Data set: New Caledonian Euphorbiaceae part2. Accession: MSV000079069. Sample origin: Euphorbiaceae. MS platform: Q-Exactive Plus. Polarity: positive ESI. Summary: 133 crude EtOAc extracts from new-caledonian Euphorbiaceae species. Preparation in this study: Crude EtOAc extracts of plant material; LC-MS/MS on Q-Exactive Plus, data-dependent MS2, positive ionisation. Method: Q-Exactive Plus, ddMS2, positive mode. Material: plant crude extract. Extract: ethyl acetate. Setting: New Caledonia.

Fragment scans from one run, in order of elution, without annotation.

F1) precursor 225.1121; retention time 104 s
masses = [137.0115,150.0675,151.0752,152.0782,162.0673,165.0065,165.0909,167.0701,168.0779,192.0778,193.0857,194.0922,210.0885,225.1118];
heights = [0.059,0.086,1.000,0.068,0.209,0.212,0.552,0.419,0.285,0.100,0.323,0.058,0.125,0.171];

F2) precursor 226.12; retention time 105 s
masses = [64.0243,150.0677,151.0753,152.0786,162.0674,165.0909,166.0941,167.0701,168.0778,183.1014,192.0781,193.0857,194.0903,210.0884];
heights = [0.084,0.110,1.000,0.194,0.210,0.559,0.107,0.445,0.277,0.080,0.107,0.289,0.087,0.104];

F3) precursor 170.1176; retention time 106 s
masses = [55.0549,67.0548,72.0449,79.0547,83.0860,89.0713,93.0702,97.1015,107.0857,124.1120,125.0961,135.0803,142.1223,170.1174];
heights = [0.437,0.249,0.212,0.390,0.784,0.252,0.239,1.000,0.837,0.485,0.791,0.282,0.218,0.248];

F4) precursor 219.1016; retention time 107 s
masses = [129.0700,131.0854,141.0698,157.0646,159.0065,159.0804,169.0646,174.0674,175.0748,186.0674,189.0909,192.9621,201.0908,219.1014];
heights = [0.146,0.281,0.173,0.163,0.204,0.278,0.125,0.472,0.141,0.134,1.000,0.141,0.420,0.458];

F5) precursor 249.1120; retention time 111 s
masses = [129.0700,131.0855,143.0854,157.0646,159.0803,161.0959,171.0802,187.0752,189.0908,199.0750,204.0779,216.0779,231.1012,249.1118];
heights = [0.222,0.333,0.088,0.178,0.772,0.259,0.179,0.558,0.291,0.103,0.365,0.115,0.219,1.000];

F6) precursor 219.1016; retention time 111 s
masses = [129.0700,131.0856,141.0698,157.0647,158.0725,159.0804,169.0645,174.0675,175.0750,186.0675,189.0909,190.0941,201.0909,219.1015];
heights = [0.143,0.285,0.151,0.199,0.084,0.306,0.131,0.466,0.110,0.123,1.000,0.101,0.402,0.417];

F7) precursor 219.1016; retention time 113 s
masses = [129.0700,131.0856,141.0699,157.0648,159.0805,169.0646,174.0676,175.0731,186.0676,189.0910,190.0943,201.0910,202.0943,219.1015];
heights = [0.162,0.298,0.191,0.218,0.304,0.146,0.534,0.175,0.135,1.000,0.250,0.405,0.104,0.383];

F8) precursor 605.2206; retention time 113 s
masses = [137.0605,189.0914,201.0917,219.1023,247.9974,332.0319,383.0583,387.6896,397.1259,590.1962,605.2205];
heights = [0.023,0.111,0.034,0.234,0.020,0.022,0.027,0.021,0.235,0.047,1.000];

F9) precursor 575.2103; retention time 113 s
masses = [64.9829,219.1013,347.2911,389.8708,523.4890,575.2093];
heights = [0.152,0.034,0.017,0.018,0.023,1.000];

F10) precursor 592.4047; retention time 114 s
masses = [65.0853,95.0861,180.0393,496.8481,592.4042];
heights = [0.111,0.015,0.016,0.017,1.000];

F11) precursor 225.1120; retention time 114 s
masses = [150.0675,151.0753,152.0788,162.0674,165.0066,165.0910,167.0701,168.0780,181.0857,183.1016,192.0779,193.0858,210.0884,225.1119];
heights = [0.085,1.000,0.065,0.210,0.123,0.536,0.427,0.285,0.071,0.077,0.115,0.315,0.130,0.169];

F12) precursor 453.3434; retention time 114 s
masses = [96.0812,113.1077,114.0915,209.1648,226.1912,227.1752,228.1592,322.2485,323.2519,339.2754,340.2581,435.3326,436.3358,453.3431];
heights = [0.309,0.120,0.940,0.973,0.362,0.144,0.315,1.000,0.150,0.161,0.164,0.577,0.118,0.584];

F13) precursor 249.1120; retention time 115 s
masses = [129.0704,131.0857,143.0854,157.0651,159.0804,161.0963,171.0800,187.0752,188.9245,189.0908,204.0781,216.0782,231.1017,249.1118];
heights = [0.225,0.334,0.117,0.161,0.795,0.237,0.179,0.536,0.176,0.306,0.406,0.146,0.211,1.000];

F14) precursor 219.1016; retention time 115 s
masses = [129.0701,131.0856,141.0699,157.0648,158.0726,159.0804,169.0647,174.0675,175.0748,186.0675,189.0909,190.0943,201.0909,219.1014];
heights = [0.138,0.273,0.146,0.194,0.091,0.265,0.125,0.460,0.112,0.144,1.000,0.097,0.371,0.397];

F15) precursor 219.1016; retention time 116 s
masses = [129.0700,131.0855,141.0699,157.0647,159.0804,169.0646,174.0675,175.0737,186.0672,189.0908,190.0941,192.9623,201.0910,219.1013];
heights = [0.165,0.297,0.206,0.188,0.303,0.126,0.513,0.182,0.143,1.000,0.259,0.162,0.402,0.401];

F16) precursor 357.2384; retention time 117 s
masses = [85.0652,96.0811,113.0599,113.1076,114.0915,115.0754,115.0949,132.1020,190.1224,207.1492,208.1331,227.1753,228.1592,245.1858];
heights = [0.228,0.126,0.165,0.031,1.000,0.026,0.040,0.110,0.064,0.032,0.207,0.065,0.240,0.066];

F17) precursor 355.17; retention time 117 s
masses = [66.0292,96.0812,114.0914,180.8322,185.0397,201.0363,203.0525,204.0552,276.9220,323.2328,355.1725];
heights = [0.025,0.009,0.162,0.006,0.006,0.040,0.312,0.009,0.006,0.006,1.000];

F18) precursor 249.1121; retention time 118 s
masses = [129.0701,131.0855,143.0855,157.0648,159.0804,161.0963,171.0802,187.0751,188.9245,189.0907,204.0782,216.0779,231.1011,249.1119];
heights = [0.224,0.374,0.114,0.176,0.745,0.281,0.210,0.577,0.216,0.252,0.335,0.123,0.247,1.000];

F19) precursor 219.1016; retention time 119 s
masses = [129.0700,131.0856,141.0699,157.0648,158.0729,159.0804,169.0645,174.0675,175.0748,186.0675,189.0910,190.0945,201.0910,219.1015];
heights = [0.140,0.268,0.173,0.192,0.079,0.296,0.140,0.469,0.113,0.128,1.000,0.103,0.415,0.375];

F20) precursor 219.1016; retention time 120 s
masses = [129.0702,131.0855,141.0697,157.0648,159.0803,169.0648,174.0674,175.0734,186.0675,189.0910,190.0943,192.9619,201.0910,219.1014];
heights = [0.151,0.318,0.162,0.193,0.253,0.156,0.463,0.179,0.142,1.000,0.253,0.183,0.419,0.355];

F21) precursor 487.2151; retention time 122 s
masses = [76.9533,90.9700,204.1059,335.0953,355.1707,415.1834,487.2146];
heights = [0.013,0.014,0.017,0.058,0.114,0.017,1.000];

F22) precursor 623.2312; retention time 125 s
masses = [113.0208,185.0419,193.0859,201.0366,203.0524,211.0965,219.0617,232.0697,233.0780,234.0859,235.0923,413.1570,604.4018,623.2283];
heights = [0.079,0.087,0.048,0.075,0.240,0.062,0.063,0.143,0.087,1.000,0.150,0.284,0.059,0.046];

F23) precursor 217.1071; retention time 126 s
masses = [55.0549,83.0496,87.0445,89.0238,89.0602,101.0600,111.0443,127.0754,129.0547,155.0702,156.0736,157.0109,173.0808,217.1069];
heights = [0.107,0.203,0.055,0.050,0.081,0.148,0.655,0.081,0.069,1.000,0.060,0.208,0.412,0.208];

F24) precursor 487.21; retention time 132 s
masses = [77.9351,92.9455,113.9579,201.0368,275.0746,315.6848,333.0788,335.0953,355.1721,359.0071,377.0181,378.0208,395.0287,487.2147];
heights = [0.007,0.007,0.008,0.008,0.009,0.007,0.122,0.092,0.116,0.016,0.074,0.010,0.008,1.000];

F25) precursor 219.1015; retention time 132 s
masses = [64.0568,129.0699,131.0856,141.0698,157.0646,159.0067,159.0804,169.0645,174.0675,175.0749,189.0909,192.9622,201.0907,219.1016];
heights = [0.133,0.142,0.296,0.164,0.215,0.168,0.295,0.165,0.499,0.127,1.000,0.132,0.402,0.438];

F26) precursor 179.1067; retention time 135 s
masses = [61.0113,93.0703,105.0702,107.0858,119.0857,121.0649,133.1012,134.9561,150.9510,152.9666,157.0111,161.0960,174.9849,179.1066];
heights = [0.065,0.117,0.088,0.299,0.057,0.056,0.557,0.260,0.164,0.061,0.076,0.277,0.094,1.000];

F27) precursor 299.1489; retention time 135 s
masses = [69.0705,79.0548,85.0654,93.0703,97.0651,121.0651,125.0598,129.0909,139.0753,157.0857,179.0707,189.1272,217.1222,263.1276];
heights = [0.801,0.883,0.490,0.624,0.504,0.313,1.000,0.450,0.508,0.619,0.326,0.364,0.484,0.576];

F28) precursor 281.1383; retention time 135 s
masses = [69.0705,79.0547,85.0653,93.0703,121.0649,131.0857,159.0802,189.1275,199.1114,217.1223,235.1326,245.1171,263.1274,281.1384];
heights = [0.663,0.475,0.764,0.578,0.449,0.463,0.460,0.573,0.443,1.000,0.494,0.469,0.708,0.608];

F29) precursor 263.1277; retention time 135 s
masses = [67.0549,85.0653,105.0702,117.0701,129.0700,131.0857,143.0856,159.0805,171.1167,189.1273,199.1116,217.1224,245.1170,263.1277];
heights = [0.226,1.000,0.293,0.381,0.208,0.338,0.238,0.192,0.222,0.210,0.325,0.325,0.276,0.425];

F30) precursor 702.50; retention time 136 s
masses = [64.3917,702.4968];
heights = [0.016,1.000];

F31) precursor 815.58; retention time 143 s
masses = [814.5766,815.5800];
heights = [1.000,0.946];

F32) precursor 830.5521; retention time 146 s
masses = [89.0606,176.0047,274.7573,343.7645,830.5518];
heights = [0.012,0.007,0.007,0.007,1.000];

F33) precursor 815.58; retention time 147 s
masses = [95.0747,108.9237,116.1108,260.1683,366.9766,469.9067,679.0346,815.5801];
heights = [0.006,0.007,0.007,0.006,0.006,0.007,0.007,1.000];

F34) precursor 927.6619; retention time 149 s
masses = [927.6619];
heights = [1.000];

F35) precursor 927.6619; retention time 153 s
masses = [64.5611,927.6611];
heights = [0.016,1.000];

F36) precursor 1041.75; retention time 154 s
masses = [1040.7450,1041.7474];
heights = [0.812,1.000];

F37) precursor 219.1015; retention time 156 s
masses = [129.0699,131.0856,141.0698,157.0648,158.0725,159.0803,169.0645,174.0674,175.0749,186.0676,189.0909,190.0943,201.0909,219.1014];
heights = [0.135,0.290,0.175,0.174,0.069,0.285,0.131,0.476,0.109,0.103,1.000,0.100,0.396,0.395];

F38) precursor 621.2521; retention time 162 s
masses = [95.0108,112.0133,113.0212,185.0420,189.0522,201.0370,207.1013,219.0628,231.0992,234.0861,235.0928,409.1461,591.2367,621.2515];
heights = [0.107,0.050,0.121,0.200,0.056,0.063,0.133,0.066,0.185,1.000,0.106,0.340,0.061,0.194];

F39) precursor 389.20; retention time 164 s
masses = [69.0705,78.1088,96.0811,114.0916,135.0806,151.0752,176.0830,177.0910,178.0948,181.0857,195.1011,207.1016,208.1052,389.1944];
heights = [0.022,0.021,0.022,0.302,0.021,0.096,0.099,1.000,0.023,0.110,0.167,0.542,0.025,0.094];

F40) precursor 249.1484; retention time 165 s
masses = [58.0657,69.0340,72.0813,81.0703,105.0337,123.1167,127.0390,135.0804,171.1163,185.1322,189.1271,203.1428,231.1376,249.1471];
heights = [0.170,0.244,0.193,0.152,1.000,0.128,0.132,0.143,0.125,0.108,0.171,0.184,0.125,0.179];

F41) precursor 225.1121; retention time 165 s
masses = [137.0116,150.0672,151.0752,162.0673,165.0064,165.0908,167.0700,168.0778,181.0856,183.1016,192.0780,193.0857,210.0885,225.1112];
heights = [0.071,0.090,1.000,0.212,0.192,0.546,0.438,0.291,0.129,0.074,0.108,0.341,0.105,0.152];

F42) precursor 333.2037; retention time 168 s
masses = [65.0272,112.9225,114.0915,202.9699,233.1143,294.1290,315.1919,333.2029];
heights = [0.020,0.016,0.080,0.016,0.104,0.022,0.103,1.000];

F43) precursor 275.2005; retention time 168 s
masses = [69.0702,81.0703,91.0545,95.0858,99.0445,105.0702,107.0856,119.0854,133.1011,145.1008,147.1166,159.1165,161.1323,275.1997];
heights = [0.200,0.228,0.258,0.220,0.466,0.548,0.230,0.631,0.648,0.251,1.000,0.257,0.220,0.628];

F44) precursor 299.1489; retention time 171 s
masses = [69.0704,79.0546,85.0651,93.0701,97.0650,111.0804,125.0596,139.0751,157.0857,189.1267,217.1222,227.0693,245.1164,263.1271];
heights = [0.694,0.854,0.511,0.566,0.328,0.331,1.000,0.445,0.506,0.305,0.347,0.502,0.308,0.559];

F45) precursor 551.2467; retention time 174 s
masses = [65.8831,65.8868,69.0709,114.0915,217.1591,335.0945,419.2024,551.2454];
heights = [0.010,0.014,0.008,0.019,0.011,0.015,0.120,1.000];

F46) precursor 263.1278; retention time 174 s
masses = [63.8901,107.0858,145.1011,161.0594,161.0959,171.1166,175.0756,189.1276,199.1117,203.0699,217.1222,219.1015,245.1172,263.1276];
heights = [0.477,0.342,0.257,0.265,0.397,0.372,0.268,0.276,0.595,0.284,0.734,0.681,0.615,1.000];

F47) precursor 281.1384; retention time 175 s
masses = [69.0705,79.0547,91.0546,93.0703,97.0289,97.0651,115.0756,125.0597,171.1169,189.1275,199.1116,217.1222,245.1172,263.1269];
heights = [1.000,0.553,0.383,0.326,0.406,0.451,0.262,0.474,0.305,0.261,0.285,0.482,0.278,0.260];

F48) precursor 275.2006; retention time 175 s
masses = [81.0704,95.0859,105.0701,107.0858,109.1014,119.0857,133.1012,145.1008,147.1168,157.1011,159.1167,199.1479,217.1579,275.2006];
heights = [0.471,0.562,0.758,0.669,0.591,0.636,0.797,0.476,0.751,0.458,0.615,0.715,0.561,1.000];

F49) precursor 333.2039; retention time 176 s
masses = [53.0758,103.1348,114.0909,114.9205,121.0644,245.1147,274.9055,315.1932,333.2027];
heights = [0.035,0.040,0.051,0.040,0.039,0.063,0.041,0.055,1.000];

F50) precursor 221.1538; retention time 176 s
masses = [64.0850,81.0703,95.0858,105.0699,107.0857,119.0857,133.1011,137.0597,161.1325,163.1118,174.9850,179.1431,203.1432,221.1571];
heights = [0.239,0.142,0.127,0.128,0.128,0.177,0.126,1.000,0.110,0.139,0.213,0.120,0.120,0.207];

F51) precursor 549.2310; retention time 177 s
masses = [114.0916,209.1649,225.0883,255.1363,317.0826,333.0789,335.0941,417.1876,418.1907,521.2360,549.2299];
heights = [0.018,0.005,0.016,0.006,0.030,0.090,0.015,0.131,0.018,0.012,1.000];

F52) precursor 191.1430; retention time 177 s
masses = [71.0496,105.0701,107.0857,109.1013,121.1012,123.0805,131.0854,133.1011,135.0804,147.1166,149.0961,149.1324,173.1321,191.1428];
heights = [0.255,0.201,0.558,0.630,0.503,0.159,0.430,0.349,0.342,0.258,0.159,0.179,0.568,1.000];

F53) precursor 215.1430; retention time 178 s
masses = [93.0703,105.0700,107.0857,119.0856,131.0856,145.1010,157.1008,159.0803,159.1166,172.1244,173.0959,187.1122,187.1479,215.1428];
heights = [0.193,0.148,0.216,0.247,0.294,1.000,0.150,0.190,0.412,0.188,0.339,0.140,0.634,0.647];

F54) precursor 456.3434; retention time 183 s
masses = [69.0704,96.0811,113.1074,114.0914,115.0949,132.1017,209.1651,227.1749,228.1588,229.1616,245.1853,340.2573,341.2430,358.2699];
heights = [0.019,0.042,0.030,1.000,0.039,0.046,0.051,0.104,0.311,0.038,0.130,0.031,0.104,0.056];

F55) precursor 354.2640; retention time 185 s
masses = [65.8816,65.8847,95.0860,99.0443,109.1155,131.0856,149.0959,215.9428,280.1091,291.0996,297.7938,324.1350];
heights = [0.025,0.040,0.032,0.112,0.023,0.032,0.044,0.024,1.000,0.032,0.025,0.455];

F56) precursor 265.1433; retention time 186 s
masses = [69.0704,71.0496,81.0702,99.0443,145.1012,159.1168,161.0962,187.1117,187.1480,205.1224,207.1006,247.0968,247.1335,265.1432];
heights = [0.139,0.211,0.141,1.000,0.131,0.212,0.122,0.220,0.265,0.270,0.205,0.122,0.120,0.139];

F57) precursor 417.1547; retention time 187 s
masses = [64.8837,64.8873,114.0912,131.0489,163.0750,167.0701,168.0732,173.0597,181.0492,182.0524,191.0700,233.0793,233.1138,399.2481];
heights = [0.046,0.105,0.040,0.034,0.071,1.000,0.039,0.283,0.636,0.033,0.306,0.038,0.043,0.109];

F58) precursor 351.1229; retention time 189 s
masses = [85.0651,135.0438,165.0546,185.0597,199.0757,203.0852,231.0798,259.0745,261.0903,271.0760,289.0851,290.0889,305.0810,319.0968];
heights = [0.046,0.423,0.117,0.123,0.107,0.312,0.554,0.138,0.546,0.044,1.000,0.157,0.066,0.142];

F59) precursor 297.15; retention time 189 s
masses = [225.0907,226.0941,236.9839,237.0906,238.0945,239.0704,239.1069,253.0856,254.0930,255.1005,264.1158,279.1376,280.1412,297.1494];
heights = [1.000,0.082,0.055,0.689,0.086,0.092,0.056,0.052,0.165,0.120,0.026,0.624,0.066,0.125];

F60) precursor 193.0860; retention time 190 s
masses = [91.0546,103.0545,105.0701,115.0543,133.0647,133.1009,134.0683,135.0440,143.0602,147.1168,161.0595,162.0632,175.1117,193.0856];
heights = [0.038,0.033,0.675,0.098,0.935,0.060,0.058,0.041,0.081,0.045,1.000,0.056,0.041,0.109];

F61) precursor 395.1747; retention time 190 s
masses = [57.0705,85.0652,96.0811,98.0967,99.0999,182.1538,214.0280,293.1067,294.0890,311.1167,312.1193,329.1962,395.1725];
heights = [0.020,0.015,0.032,1.000,0.035,0.156,0.013,0.016,0.024,0.484,0.040,0.013,0.018];

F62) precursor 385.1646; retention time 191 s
masses = [295.0958,309.1114,310.1195,311.1232,339.1220,354.1458,355.1520];
heights = [0.036,0.024,1.000,0.111,0.062,0.326,0.031];

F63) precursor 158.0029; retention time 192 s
masses = [55.9351,78.9975,88.9688,90.9480,97.0079,106.9922,107.9506,115.9642,117.9596,125.0025,128.9507,135.9453,146.9611,153.9558];
heights = [0.268,0.189,0.044,0.055,0.299,1.000,0.046,0.108,0.069,0.938,0.322,0.156,0.089,0.047];

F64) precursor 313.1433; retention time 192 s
masses = [57.0705,98.0967,199.0752,229.0860,241.0856,242.0890,253.0853,255.0667,255.1017,270.0883,271.0957,277.1220,295.1325,313.1431];
heights = [0.044,0.076,0.379,0.052,1.000,0.111,0.149,0.048,0.055,0.112,0.122,0.060,0.146,0.116];

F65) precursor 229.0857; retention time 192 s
masses = [67.0546,109.1013,155.0861,159.0799,175.0393,183.0804,187.0751,188.0783,201.0910,211.0749,212.0788,229.0856];
heights = [0.013,0.017,0.007,0.012,0.008,0.014,0.158,0.013,0.009,0.096,0.009,1.000];

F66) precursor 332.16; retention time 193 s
masses = [187.0759,199.0754,200.0787,211.0745,213.0914,229.0856,230.0891,241.0856,242.0890,253.0856,259.0962,295.1325];
heights = [0.015,0.076,0.016,0.019,0.032,1.000,0.254,0.185,0.056,0.019,0.017,0.020];

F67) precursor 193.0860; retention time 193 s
masses = [105.0702,119.0856,123.0804,133.0648,133.1013,135.0440,137.0959,147.0803,147.1164,151.0751,161.0596,165.0910,175.0752,193.0858];
heights = [0.287,0.187,0.126,0.252,0.188,0.125,0.299,1.000,0.209,0.223,0.193,0.192,0.664,0.792];

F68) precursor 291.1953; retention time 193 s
masses = [65.0017,67.0547,71.0496,81.0705,93.0702,95.0496,95.0860,99.0443,105.0702,107.0857,133.1012,135.0804,145.1012,291.1956];
heights = [0.327,0.312,0.242,0.395,0.226,0.339,0.242,1.000,0.242,0.306,0.257,0.250,0.301,0.292];

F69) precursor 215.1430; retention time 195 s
masses = [93.0700,119.0854,131.0855,145.1011,157.1012,159.1166,172.1245,173.0957,186.1036,187.1114,187.1479,197.1323,200.1196,215.1427];
heights = [0.126,0.159,0.177,0.645,0.122,0.300,0.124,0.250,0.252,0.238,0.483,0.134,0.183,1.000];

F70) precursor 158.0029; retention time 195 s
masses = [55.9351,78.9975,88.9689,90.9480,97.0079,106.9922,107.9505,115.9642,117.9596,125.0025,128.9507,135.9452,146.9611,153.9557];
heights = [0.255,0.194,0.048,0.057,0.308,0.997,0.045,0.104,0.062,1.000,0.336,0.162,0.092,0.051];

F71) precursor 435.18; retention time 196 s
masses = [67.0771,114.0916,167.0702,285.1271,399.1998,429.0155,435.1750];
heights = [0.008,0.018,0.009,0.011,0.117,0.010,1.000];

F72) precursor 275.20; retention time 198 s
masses = [67.0548,81.0703,91.0547,93.0703,95.0859,105.0702,107.0857,119.0856,131.0856,133.1011,145.1009,147.1167,161.1323,275.2001];
heights = [0.291,0.530,0.407,0.337,0.419,0.779,0.345,0.712,0.308,1.000,0.431,0.894,0.275,0.934];

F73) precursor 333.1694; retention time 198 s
masses = [95.0858,109.0653,163.0753,183.0806,201.0913,203.0707,213.0905,215.1073,225.0912,229.1200,255.1376,261.1116,317.0555,333.1690];
heights = [0.007,0.006,0.006,0.011,0.008,0.022,0.121,0.008,0.036,0.005,0.007,0.009,0.005,1.000];

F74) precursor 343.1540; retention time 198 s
masses = [67.0548,81.0704,93.0702,95.0858,105.0701,107.0857,109.0651,109.1015,123.1169,133.1012,178.0257,193.0494,205.0496,257.1178];
heights = [0.097,0.278,0.119,0.065,0.093,0.119,0.074,0.097,0.171,0.094,0.115,1.000,0.129,0.089];

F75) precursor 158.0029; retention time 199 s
masses = [55.9351,74.9380,78.9975,90.9480,97.0079,106.9922,107.9506,115.9642,117.9596,125.0026,128.9508,135.9453,146.9612,153.9558];
heights = [0.263,0.052,0.181,0.064,0.299,1.000,0.053,0.120,0.079,0.973,0.342,0.162,0.091,0.051];

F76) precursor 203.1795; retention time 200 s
masses = [81.0704,84.9601,95.0859,105.0701,107.0856,109.1014,119.0856,121.1013,123.1169,133.1011,147.1167,148.1200,161.1324,203.1793];
heights = [0.129,0.227,0.269,0.303,0.165,0.175,0.366,0.123,0.078,0.245,1.000,0.082,0.216,0.742];

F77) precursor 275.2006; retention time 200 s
masses = [67.0548,79.0547,81.0704,91.0546,93.0703,95.0858,105.0701,107.0857,119.0856,121.1014,133.1012,145.1010,147.1167,275.2002];
heights = [0.277,0.310,0.481,0.418,0.344,0.309,0.708,0.373,0.660,0.287,1.000,0.313,0.539,0.574];

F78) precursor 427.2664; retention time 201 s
masses = [81.0704,83.0859,93.0701,112.8782,114.0917,121.0284,125.0965,135.0799,220.1867,427.2664];
heights = [0.037,0.018,0.029,0.019,0.019,0.046,0.019,0.019,0.020,1.000];

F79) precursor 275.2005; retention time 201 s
masses = [67.0547,81.0703,91.0546,93.0701,95.0858,105.0701,107.0857,119.0856,131.0854,133.1011,145.1011,147.1167,159.1169,275.2002];
heights = [0.271,0.445,0.401,0.382,0.282,0.719,0.333,0.669,0.253,1.000,0.261,0.558,0.243,0.802];

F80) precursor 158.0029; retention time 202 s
masses = [55.9351,74.9381,78.9975,90.9481,97.0079,106.9922,107.9507,115.9643,117.9596,125.0026,128.9508,135.9453,146.9612,153.9558];
heights = [0.261,0.042,0.187,0.055,0.311,0.976,0.050,0.104,0.064,1.000,0.315,0.161,0.090,0.047];

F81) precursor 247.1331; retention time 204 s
masses = [81.0704,93.0703,95.0859,119.0856,121.1013,145.1011,161.0960,173.0961,173.1324,175.1114,201.1273,224.9271,229.1221,247.1321];
heights = [0.161,1.000,0.342,0.235,0.413,0.183,0.273,0.144,0.616,0.157,0.663,0.162,0.239,0.168];

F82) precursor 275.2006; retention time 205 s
masses = [67.0550,79.0547,81.0704,91.0546,93.0702,95.0859,105.0702,107.0859,119.0857,131.0853,133.1013,145.1011,147.1169,275.2001];
heights = [0.279,0.267,0.561,0.484,0.399,0.402,0.813,0.365,0.890,0.306,0.874,0.403,0.752,1.000];

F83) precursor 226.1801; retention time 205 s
masses = [67.0548,69.0704,81.0703,83.0860,93.0702,95.0859,97.1015,107.0857,121.1014,124.1121,163.1478,180.1744,181.0859,226.1799];
heights = [0.241,0.312,0.669,0.714,0.238,0.515,0.511,0.422,0.385,0.212,0.562,1.000,0.221,0.318];

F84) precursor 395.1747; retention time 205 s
masses = [57.0706,65.8831,85.0649,96.0810,98.0967,99.0999,163.0395,182.1537,294.0896,311.1166,312.1189,395.1723];
heights = [0.012,0.017,0.026,0.027,1.000,0.037,0.011,0.159,0.011,0.510,0.031,0.017];

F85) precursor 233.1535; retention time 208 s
masses = [95.0858,119.0856,121.1013,131.0853,133.1013,145.1011,159.1167,161.1320,173.1324,187.1480,189.1272,191.1428,215.1428,233.1532];
heights = [0.166,0.144,0.160,0.139,0.155,0.340,0.396,0.178,0.270,0.474,1.000,0.539,0.327,0.500];

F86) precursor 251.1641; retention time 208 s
masses = [57.0341,95.0857,107.0857,109.1015,121.1012,133.1016,135.1167,145.1011,159.1169,187.1477,189.1272,191.1427,205.1591,233.1530];
heights = [0.432,0.401,0.320,0.364,1.000,0.373,0.245,0.265,0.369,0.411,0.536,0.438,0.294,0.467];

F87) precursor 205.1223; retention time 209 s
masses = [64.0546,69.0340,107.0860,109.0651,117.0700,121.0650,135.0441,135.0805,145.1010,159.1167,163.0753,177.1273,187.1117,205.1222];
heights = [0.100,0.079,0.078,0.067,0.075,0.118,0.151,0.065,0.111,0.138,0.103,0.150,0.093,1.000];

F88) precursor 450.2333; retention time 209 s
masses = [55.0550,83.0495,101.0601,111.0442,114.0917,127.0749,129.0546,155.0702,156.0733,173.0807,217.1071,345.1538,389.1805,433.2050];
heights = [0.028,0.034,0.016,0.154,0.014,0.028,0.014,1.000,0.051,0.219,0.171,0.015,0.037,0.056];

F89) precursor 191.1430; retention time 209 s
masses = [95.0859,105.0702,105.9633,107.0857,109.1014,121.1012,131.0856,133.1012,135.0803,145.1009,147.1169,149.1325,173.1323,191.1429];
heights = [0.241,0.363,0.211,0.416,0.318,0.277,0.465,0.591,0.213,0.219,0.211,0.203,0.596,1.000];

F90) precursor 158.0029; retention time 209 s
masses = [55.9351,74.9380,78.9975,90.9480,97.0079,106.9921,107.9507,115.9642,117.9596,125.0025,128.9507,135.9453,146.9612,153.9558];
heights = [0.238,0.045,0.184,0.048,0.291,1.000,0.056,0.124,0.067,0.968,0.303,0.149,0.075,0.049];

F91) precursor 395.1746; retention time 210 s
masses = [57.0704,65.8841,69.0705,85.0653,96.0814,98.0967,99.1001,114.0913,182.1536,293.1052,311.1166,312.1202,329.1967,395.1739];
heights = [0.016,0.013,0.014,0.013,0.018,1.000,0.041,0.012,0.166,0.011,0.470,0.034,0.012,0.012];
